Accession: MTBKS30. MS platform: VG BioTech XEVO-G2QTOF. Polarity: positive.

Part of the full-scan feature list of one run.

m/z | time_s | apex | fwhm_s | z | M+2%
122.029 | 386 | 1.2e2 | 1 | - | -
470.206 | 386 | 4.0e2 | 4 | - | -
656.284 | 386 | 2.8e2 | 4 | - | -
676.252 | 386 | 2.3e2 | 4 | - | -
483.199 | 386 | 2.0e2 | 3 | - | -
715.328 | 386 | 1.7e2 | 5 | - | -
690.309 | 387 | 4.5e2 | 4 | 1 | -
673.271 | 387 | 3.5e2 | 3 | - | -
717.353 | 387 | 2.0e2 | 4 | - | -
277.122 | 387 | 1.9e2 | 3 | - | -
171.149 | 387 | 1.3e2 | 8 | - | -
130.050 | 387 | 1.3e2 | 5 | - | -
691.296 | 387 | 1.1e2 | 4 | - | -
654.255 | 387 | 4.4e2 | 4 | - | -
711.263 | 387 | 3.0e2 | 4 | - | -
717.325 | 387 | 3.0e2 | 3 | - | -
712.236 | 387 | 2.4e2 | 4 | - | -
431.211 | 387 | 2.2e2 | 3 | - | -
184.981 | 387 | 1.8e2 | 3 | - | -
164.038 | 387 | 1.6e2 | 5 | - | -
515.231 | 387 | 1.5e2 | 4 | - | -
712.197 | 387 | 1.4e2 | 4 | - | -
635.293 | 387 | 1.3e2 | 4 | - | -
530.196 | 388 | 1.5e2 | 4 | - | -
597.258 | 388 | 1.1e2 | 3 | - | -
603.185 | 388 | 1.1e2 | 4 | - | -
158.003 | 388 | 1.5e2 | 3 | - | -
625.260 | 388 | 1.4e2 | 3 | - | -
553.259 | 389 | 1.7e2 | 3 | - | -
139.990 | 389 | 1.2e2 | 2 | - | -
425.303 | 389 | 3.6e2 | 1 | 1 | -
443.316 | 389 | 2.4e2 | 2 | - | -
407.293 | 389 | 2.9e2 | 3 | - | -
153.127 | 389 | 2.3e2 | 17 | - | -
186.980 | 389 | 1.5e2 | 2 | - | -
609.165 | 389 | 1.3e2 | 3 | - | -
710.234 | 389 | 2.6e2 | 1 | - | -
139.112 | 389 | 1.5e2 | 2 | - | -
541.202 | 390 | 4.2e2 | 3 | - | -
529.208 | 390 | 2.5e2 | 1 | - | -
527.190 | 390 | 2.1e2 | 6 | - | -
425.291 | 390 | 1.4e2 | 3 | - | -
589.209 | 390 | 4.7e2 | 4 | 1 | -
648.211 | 390 | 2.6e2 | 1 | - | -
171.142 | 390 | 1.5e2 | 10 | - | -
199.181 | 390 | 1.3e2 | 2 | - | -
925.440 | 390 | 1.2e2 | 1 | - | -
156.989 | 390 | 1.2e2 | 5 | - | -
559.216 | 390 | 3.3e2 | 2 | - | -
544.216 | 390 | 1.3e2 | 3 | - | -
648.188 | 390 | 1.2e2 | 1 | - | -
559.207 | 391 | 2.1e2 | 3 | - | -
527.198 | 391 | 1.7e2 | 2 | 1 | -
277.211 | 391 | 1.6e2 | 2 | - | -
425.307 | 391 | 1.5e2 | 2 | - | -
295.224 | 391 | 1.5e2 | 3 | - | -
128.952 | 391 | 1.4e2 | 2 | - | -
692.385 | 391 | 1.2e2 | 2 | - | -
130.052 | 391 | 1.5e2 | 3 | - | -
90.504 | 391 | 3.4e2 | 1 | - | -
838.437 | 391 | 2.3e2 | 2 | - | -
465.229 | 391 | 2.1e2 | 2 | - | -
839.450 | 391 | 1.8e2 | 1 | - | -
590.222 | 391 | 1.2e2 | 4 | 1 | -
190.957 | 391 | 1.2e2 | 4 | - | -
142.124 | 391 | 2.0e2 | 4 | - | -
449.329 | 392 | 2.9e2 | 3 | - | -
838.451 | 392 | 2.0e2 | 1 | - | -
565.214 | 392 | 1.6e2 | 7 | - | -
139.985 | 392 | 1.5e2 | 2 | - | -
563.210 | 392 | 1.5e2 | 6 | - | -
563.228 | 392 | 1.2e2 | 4 | - | -
184.986 | 392 | 2.7e2 | 6 | - | -
186.953 | 392 | 1.8e2 | 2 | - | -
648.221 | 392 | 3.0e2 | 4 | - | -
565.227 | 392 | 1.3e2 | 5 | - | -
632.292 | 392 | 1.6e2 | 2 | - | -
564.220 | 392 | 1.4e2 | 2 | - | -
355.103 | 392 | 1.2e2 | 3 | - | -
525.288 | 392 | 3.1e2 | 3 | - | -
620.321 | 392 | 2.7e2 | 3 | 1 | -
171.145 | 392 | 1.8e2 | 3 | - | -
443.322 | 392 | 1.7e2 | 4 | - | -
188.958 | 392 | 1.3e2 | 12 | - | -
148.062 | 392 | 1.3e2 | 8 | - | -
295.224 | 394 | 2.0e2 | 4 | - | -
223.987 | 394 | 1.5e2 | 4 | - | -
293.214 | 394 | 1.4e2 | 4 | - | -
449.116 | 394 | 1.1e2 | 4 | - | -
620.337 | 394 | 2.0e2 | 3 | - | -
111.520 | 394 | 2.4e2 | 3 | - | -
185.152 | 394 | 1.5e2 | 6 | - | -
149.932 | 394 | 1.4e2 | 4 | - | -
89.506 | 394 | 1.3e2 | 10 | - | -
167.145 | 394 | 1.3e2 | 4 | - | -
147.930 | 395 | 1.5e2 | 5 | - | -
135.116 | 395 | 1.3e2 | 2 | - | -
186.958 | 395 | 2.1e2 | 3 | - | -
618.301 | 395 | 1.8e2 | 8 | - | -
603.290 | 395 | 1.7e2 | 2 | - | -
